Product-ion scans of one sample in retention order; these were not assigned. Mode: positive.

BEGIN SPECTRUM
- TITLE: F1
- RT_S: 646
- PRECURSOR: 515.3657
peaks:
"101.071","54"
"132.983","50"
"172.034","61"
"195.905","50"
"209.076","59"
"230.050","39"
"244.031","48"
"256.255","41"
"277.955","39"
"337.111","35"
"362.894","41"
"365.136","91"
"376.449","46"
"377.329","48"
"380.988","96"
"427.290","37"
"429.940","48"
"446.238","41"
"446.943","48"
"447.098","50"
"448.930","37"
"458.299","35"
"458.996","65"
"513.341","52"
"513.412","100"
"513.500","54"
END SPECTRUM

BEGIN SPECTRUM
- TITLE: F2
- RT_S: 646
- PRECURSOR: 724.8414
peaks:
"81.028","15"
"87.043","73"
"99.078","18"
"117.089","15"
"175.136","13"
"186.120","14"
"200.119","14"
"203.120","12"
"247.829","13"
"267.182","17"
"286.859","14"
"287.185","15"
"313.196","12"
"685.431","100"
"686.434","47"
"721.476","20"
"722.504","18"
"723.161","32"
END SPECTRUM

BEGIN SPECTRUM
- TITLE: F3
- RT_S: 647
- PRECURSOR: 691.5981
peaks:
"82.945","6"
"101.074","14"
"158.960","7"
"162.995","8"
"176.971","6"
"178.021","7"
"190.908","7"
"243.952","6"
"268.957","10"
"270.873","7"
"300.209","8"
"321.237","14"
"322.239","15"
"337.100","12"
"338.110","9"
"362.918","8"
"365.141","9"
"411.307","6"
"559.511","7"
"563.378","8"
"585.284","7"
"585.390","6"
"608.997","7"
"640.409","8"
"643.437","12"
"648.404","6"
"668.106","7"
"668.183","7"
"669.508","8"
"687.808","6"
"687.984","6"
"688.107","9"
"688.173","7"
"689.023","6"
"689.442","49"
"691.598","100"
END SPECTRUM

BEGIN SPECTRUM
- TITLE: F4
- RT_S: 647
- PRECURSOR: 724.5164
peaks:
"81.031","15"
"87.043","61"
"117.089","15"
"175.123","15"
"186.122","21"
"258.163","17"
"276.841","16"
"337.105","26"
"371.235","13"
"423.261","15"
"685.431","100"
"686.440","39"
"687.453","14"
"721.004","12"
"721.499","22"
"722.181","29"
"722.510","13"
END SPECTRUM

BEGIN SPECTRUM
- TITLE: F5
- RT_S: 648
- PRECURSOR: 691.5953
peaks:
"101.070","25"
"117.091","7"
"145.086","9"
"160.939","9"
"184.897","8"
"186.949","8"
"226.952","12"
"242.283","7"
"264.180","8"
"266.839","9"
"273.099","9"
"284.995","7"
"297.200","6"
"320.045","11"
"321.243","22"
"322.243","10"
"337.100","16"
"351.112","7"
"375.115","7"
"379.295","7"
"384.825","7"
"389.262","8"
"418.232","7"
"452.316","7"
"467.242","9"
"467.813","9"
"555.436","8"
"615.375","7"
"641.436","9"
"687.715","7"
"688.464","7"
"689.439","46"
"689.511","11"
"691.599","100"
END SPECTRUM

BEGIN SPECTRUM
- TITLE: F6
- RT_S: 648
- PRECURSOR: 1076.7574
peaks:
"81.031","26"
"87.042","23"
"115.071","16"
"148.952","18"
"157.123","22"
"186.122","17"
"200.956","13"
"203.129","23"
"226.123","15"
"297.219","15"
"341.985","17"
"345.132","17"
"371.238","18"
"621.825","15"
"712.465","17"
"747.478","15"
"823.557","17"
"996.590","21"
"1009.035","17"
"1043.225","14"
"1047.220","18"
"1052.703","36"
"1053.723","15"
"1054.243","19"
"1054.733","16"
"1057.184","19"
"1057.711","22"
"1072.653","14"
"1072.968","18"
"1073.240","76"
"1073.752","100"
"1073.898","21"
"1074.247","83"
"1074.756","46"
"1074.968","14"
"1075.254","50"
END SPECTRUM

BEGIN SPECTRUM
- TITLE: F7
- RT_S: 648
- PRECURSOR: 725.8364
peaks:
"81.031","4"
"87.042","8"
"117.089","15"
"200.125","4"
"203.133","4"
"206.138","4"
"233.174","5"
"244.166","4"
"257.159","5"
"258.160","5"
"261.171","5"
"305.875","3"
"311.228","4"
"325.232","4"
"337.108","4"
"389.259","3"
"452.787","4"
"475.281","4"
"663.455","4"
"680.961","3"
"685.439","29"
"686.437","12"
"705.453","3"
"710.138","4"
"723.161","10"
"723.498","20"
"723.832","8"
"723.974","5"
"724.179","7"
"724.240","7"
"725.830","100"
END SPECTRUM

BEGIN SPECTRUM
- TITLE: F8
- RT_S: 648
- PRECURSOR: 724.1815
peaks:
"87.042","56"
"101.097","16"
"117.089","26"
"145.082","25"
"257.163","16"
"258.172","19"
"287.683","15"
"316.708","15"
"323.916","14"
"325.212","14"
"371.235","14"
"429.281","16"
"475.294","14"
"663.610","16"
"685.438","100"
"686.437","47"
"718.502","18"
"720.831","15"
"721.517","24"
"722.176","27"
"724.174","27"
END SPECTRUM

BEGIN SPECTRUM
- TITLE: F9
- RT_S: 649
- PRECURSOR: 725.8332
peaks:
"81.030","5"
"87.043","5"
"117.090","6"
"186.124","4"
"203.125","6"
"215.144","4"
"233.174","5"
"247.833","4"
"258.162","4"
"267.176","4"
"273.185","3"
"286.862","4"
"287.199","4"
"345.229","3"
"560.355","3"
"685.435","29"
"686.436","15"
"709.489","3"
"723.173","11"
"723.502","15"
"723.718","4"
"723.844","12"
"724.167","13"
"724.251","4"
"724.328","4"
"725.829","100"
END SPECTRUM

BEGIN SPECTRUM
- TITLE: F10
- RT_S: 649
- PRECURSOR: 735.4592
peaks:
"198.087","6"
"293.747","6"
"315.192","8"
"337.097","11"
"346.808","5"
"351.236","7"
"352.900","5"
"362.921","7"
"365.143","10"
"384.765","9"
"388.168","5"
"409.272","5"
"421.226","5"
"438.785","5"
"471.195","5"
"501.343","7"
"529.356","6"
"547.043","6"
"641.427","6"
"643.435","5"
"647.310","6"
"660.467","6"
"681.478","5"
"689.439","6"
"690.449","10"
"691.584","5"
"699.970","6"
"700.481","7"
"701.853","5"
"703.367","8"
"730.587","6"
"730.736","7"
"730.822","5"
"733.478","23"
"735.452","100"
END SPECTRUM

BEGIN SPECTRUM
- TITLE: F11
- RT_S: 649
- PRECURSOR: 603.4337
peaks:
"106.969","58"
"162.078","52"
"172.989","100"
"184.999","46"
"186.120","52"
"197.009","42"
"226.953","78"
"260.057","60"
"267.117","60"
"269.998","44"
"273.108","42"
"288.923","50"
"299.280","46"
"321.185","42"
"329.206","62"
"337.095","98"
"338.040","44"
"365.130","100"
"377.704","68"
"389.255","48"
"404.970","56"
"422.215","50"
"429.285","40"
"432.941","58"
"435.940","44"
"437.224","58"
"437.878","64"
"532.945","42"
"554.867","62"
"566.946","50"
"574.388","78"
"600.428","74"
"600.549","64"
"601.296","50"
"601.370","44"
"601.550","70"
END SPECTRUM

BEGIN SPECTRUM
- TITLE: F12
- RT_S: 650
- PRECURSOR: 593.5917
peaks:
"140.077","6"
"158.962","8"
"188.037","5"
"203.903","5"
"212.973","4"
"220.128","5"
"224.104","7"
"282.275","5"
"286.981","6"
"292.193","6"
"295.209","9"
"299.307","6"
"307.038","5"
"309.324","28"
"310.311","95"
"311.313","27"
"320.987","9"
"327.336","39"
"337.099","6"
"338.346","4"
"358.804","5"
"381.225","5"
"390.940","5"
"423.167","6"
"457.332","6"
"526.940","4"
"527.021","4"
"536.949","5"
"577.582","5"
"589.800","6"
"589.897","8"
"590.070","8"
"590.415","22"
"590.481","5"
"591.335","9"
"593.600","100"
END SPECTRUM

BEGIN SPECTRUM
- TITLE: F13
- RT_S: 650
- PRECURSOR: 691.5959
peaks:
"101.070","22"
"132.997","5"
"137.057","5"
"177.166","5"
"196.891","5"
"226.945","10"
"248.162","6"
"290.975","9"
"296.053","7"
"321.238","36"
"322.149","5"
"322.226","7"
"368.976","5"
"469.973","8"
"523.312","5"
"576.208","5"
"584.953","5"
"593.597","8"
"631.402","5"
"648.947","5"
"649.252","6"
"674.798","7"
"684.972","5"
"688.141","9"
"688.688","6"
"689.161","7"
"689.446","28"
"689.590","6"
"689.978","5"
"691.596","100"
END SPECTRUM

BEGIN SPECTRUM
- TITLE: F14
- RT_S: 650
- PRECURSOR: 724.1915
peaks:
"81.030","20"
"87.040","32"
"117.092","31"
"175.133","22"
"186.124","21"
"226.950","15"
"233.174","20"
"244.168","20"
"273.186","15"
"305.871","14"
"685.437","100"
"686.431","72"
"720.507","17"
"721.492","22"
"721.839","15"
"722.514","26"
"724.184","44"
END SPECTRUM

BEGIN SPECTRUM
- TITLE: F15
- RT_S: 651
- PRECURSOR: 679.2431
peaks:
"110.855","1"
"169.105","1"
"226.117","1"
"285.138","1"
"308.891","1"
"325.131","1"
"327.182","1"
"337.104","54"
"338.106","13"
"342.841","1"
"365.064","1"
"365.135","100"
"366.137","18"
"367.144","6"
"387.255","1"
"438.289","1"
"444.204","1"
"481.314","1"
"505.676","1"
"551.314","1"
"551.924","1"
"574.350","1"
"590.357","1"
"592.836","1"
"613.339","1"
"615.568","1"
"618.691","2"
"631.399","4"
"632.815","1"
"637.035","1"
"663.454","1"
"664.451","1"
"675.955","2"
"676.428","2"
"676.456","2"
"677.413","18"
END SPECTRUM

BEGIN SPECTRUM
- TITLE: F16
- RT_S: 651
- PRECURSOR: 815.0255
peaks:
"87.043","58"
"88.048","27"
"117.089","27"
"175.135","17"
"186.128","16"
"258.161","13"
"272.044","12"
"295.177","12"
"323.906","22"
"337.105","26"
"392.941","15"
"505.245","12"
"538.022","15"
"546.385","13"
"603.918","12"
"612.937","14"
"649.070","15"
"725.509","14"
"748.056","16"
"763.012","13"
"778.507","20"
"792.052","15"
"811.305","22"
"811.530","15"
"811.727","15"
"812.052","15"
"812.128","16"
"812.217","11"
"812.548","35"
"812.881","15"
"813.240","15"
"815.031","100"
END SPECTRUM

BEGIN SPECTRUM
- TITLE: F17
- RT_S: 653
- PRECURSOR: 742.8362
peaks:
"87.045","100"
"175.128","23"
"200.124","25"
"203.126","45"
"216.932","21"
"298.891","39"
"337.102","34"
"360.259","24"
"452.299","23"
"501.025","20"
"510.325","29"
"510.922","27"
"514.099","21"
"617.393","21"
"701.488","23"
"707.450","34"
"725.504","23"
"738.934","26"
"739.012","40"
"739.250","47"
"739.497","40"
"739.766","23"
"740.172","21"
"740.343","31"
"740.822","25"
"741.176","71"
"741.320","32"
"742.845","73"
END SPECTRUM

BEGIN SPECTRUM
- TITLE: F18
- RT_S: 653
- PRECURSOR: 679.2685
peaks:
"82.945","1"
"117.088","1"
"140.054","1"
"157.099","1"
"237.103","1"
"243.100","1"
"245.180","1"
"316.781","1"
"337.103","40"
"338.106","13"
"363.975","1"
"365.030","2"
"365.135","100"
"366.093","1"
"366.139","23"
"367.144","4"
"368.130","1"
"402.239","1"
"496.324","1"
"551.307","1"
"573.355","2"
"589.718","1"
"631.411","3"
"663.453","1"
"675.434","2"
"675.927","1"
"675.979","2"
"676.451","4"
"676.551","1"
"676.647","1"
"676.958","2"
"677.408","20"
END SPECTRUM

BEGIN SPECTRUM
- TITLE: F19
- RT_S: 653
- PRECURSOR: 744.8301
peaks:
"81.029","10"
"87.044","28"
"200.122","20"
"203.125","10"
"203.814","10"
"226.950","8"
"287.204","9"
"337.108","12"
"345.174","8"
"362.932","10"
"365.136","16"
"615.572","13"
"640.419","8"
"656.221","8"
"678.805","8"
"719.491","12"
"721.574","9"
"724.811","13"
"725.503","10"
"725.829","20"
"740.852","8"
"741.484","8"
"741.552","11"
"742.509","38"
"742.850","30"
"743.171","32"
"744.837","100"
END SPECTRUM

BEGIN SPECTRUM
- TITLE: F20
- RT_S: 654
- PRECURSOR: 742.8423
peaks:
"87.043","28"
"101.952","32"
"117.093","70"
"121.029","33"
"157.129","30"
"226.963","35"
"229.143","29"
"242.930","30"
"281.183","27"
"423.283","40"
"467.263","28"
"468.955","27"
"479.724","30"
"591.361","31"
"632.371","26"
"647.419","37"
"654.346","36"
"666.589","32"
"703.326","34"
"707.439","27"
"724.719","30"
"724.815","31"
"725.492","60"
"738.186","29"
"739.005","64"
"739.253","96"
"739.499","44"
"739.790","31"
"740.006","48"
"740.861","42"
"742.836","100"
END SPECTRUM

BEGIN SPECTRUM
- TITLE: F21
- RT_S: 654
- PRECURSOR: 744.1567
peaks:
"87.043","16"
"203.131","7"
"226.950","6"
"233.176","5"
"258.158","5"
"295.070","5"
"313.202","7"
"338.111","7"
"341.190","6"
"353.891","5"
"365.131","6"
"366.133","4"
"406.298","4"
"573.461","6"
"652.952","5"
"700.995","4"
"701.478","5"
"725.491","14"
"725.843","7"
"740.500","5"
"740.797","4"
"740.858","9"
"741.981","5"
"742.510","45"
"744.157","100"
END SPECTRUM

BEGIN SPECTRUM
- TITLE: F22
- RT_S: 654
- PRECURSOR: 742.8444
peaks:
"81.030","38"
"87.044","70"
"102.100","28"
"234.203","29"
"258.170","43"
"267.170","47"
"313.886","33"
"337.104","66"
"338.104","28"
"353.902","32"
"365.129","57"
"373.266","30"
"487.317","38"
"597.387","32"
"689.441","37"
"720.856","31"
"724.529","33"
"725.428","29"
"725.506","45"
"738.745","35"
"738.980","43"
"739.510","29"
"739.826","55"
"740.263","53"
"740.541","41"
"740.829","30"
"740.872","33"
"740.914","43"
"741.207","51"
"742.849","100"
END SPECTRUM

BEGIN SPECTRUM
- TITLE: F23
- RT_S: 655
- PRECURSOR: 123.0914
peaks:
"83.061","10"
"123.091","100"
END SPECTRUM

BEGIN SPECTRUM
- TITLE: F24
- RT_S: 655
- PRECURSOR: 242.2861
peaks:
"85.104","4"
"106.955","4"
"107.964","2"
"143.963","2"
"242.283","100"
END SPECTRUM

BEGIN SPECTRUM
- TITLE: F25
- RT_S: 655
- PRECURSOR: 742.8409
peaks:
"81.031","39"
"87.043","62"
"99.080","23"
"115.075","23"
"175.132","17"
"203.125","18"
"226.948","30"
"306.001","17"
"321.919","19"
"337.111","23"
"354.237","17"
"359.201","21"
"423.777","19"
"447.288","16"
"451.297","18"
"509.298","18"
"534.242","16"
"647.396","16"
"653.301","16"
"707.468","19"
"726.094","16"
"729.184","19"
"729.494","18"
"738.733","16"
"739.006","23"
"739.505","35"
"740.494","17"
"741.026","21"
"741.186","44"
"742.846","100"
END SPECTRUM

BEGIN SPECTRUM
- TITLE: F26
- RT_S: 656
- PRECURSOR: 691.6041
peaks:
"101.070","20"
"133.081","4"
"158.127","3"
"158.966","9"
"184.895","3"
"226.947","5"
"247.066","3"
"258.170","3"
"307.737","3"
"321.240","22"
"322.227","4"
"337.101","7"
"347.177","4"
"352.898","6"
"365.141","5"
"379.153","3"
"385.931","3"
"401.168","3"
"410.033","5"
"472.864","4"
"559.521","3"
"561.310","3"
"627.333","3"
"643.455","4"
"667.443","3"
"671.115","5"
"686.793","3"
"687.435","5"
"687.654","4"
"688.407","3"
"688.540","3"
"688.980","4"
"689.440","23"
"691.595","100"
END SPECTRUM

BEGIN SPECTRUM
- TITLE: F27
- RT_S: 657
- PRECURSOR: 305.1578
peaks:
"80.943","4"
"120.964","5"
"182.088","3"
"207.141","5"
"212.234","6"
"214.248","4"
"303.046","4"
"303.098","3"
"303.131","5"
"303.171","5"
"305.158","100"
END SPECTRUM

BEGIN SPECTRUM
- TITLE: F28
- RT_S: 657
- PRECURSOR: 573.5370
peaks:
"80.947","22"
"122.981","22"
"124.084","23"
"184.891","24"
"200.955","49"
"207.141","26"
"226.956","27"
"233.036","29"
"235.000","27"
"237.128","37"
"256.944","24"
"269.962","23"
"270.983","33"
"273.146","21"
"331.870","28"
"336.928","21"
"336.971","26"
"337.097","100"
"339.110","51"
"369.897","23"
"371.162","24"
"402.973","26"
"415.217","28"
"427.432","32"
"437.033","23"
"504.814","22"
"527.349","52"
"532.987","22"
"546.669","27"
"555.426","27"
"570.298","21"
"570.410","28"
"570.788","25"
"571.407","30"
"571.473","21"
"571.843","38"
END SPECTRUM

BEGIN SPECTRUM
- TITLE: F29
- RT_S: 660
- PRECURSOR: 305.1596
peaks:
"91.053","5"
"213.234","2"
"238.953","2"
"265.027","2"
"286.096","3"
"302.254","2"
"303.099","2"
"303.171","5"
"303.259","2"
"305.156","100"
END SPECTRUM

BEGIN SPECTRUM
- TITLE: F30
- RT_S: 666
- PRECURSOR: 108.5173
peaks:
"77.998","8"
"86.006","39"
"87.004","100"
"90.906","7"
"90.946","11"
"96.011","76"
"97.009","9"
"97.952","5"
"98.014","36"
"99.014","7"
"99.947","18"
"105.015","21"
"106.015","6"
END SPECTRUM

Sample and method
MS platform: maXis
Run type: blank
Project: Danone fermentation study
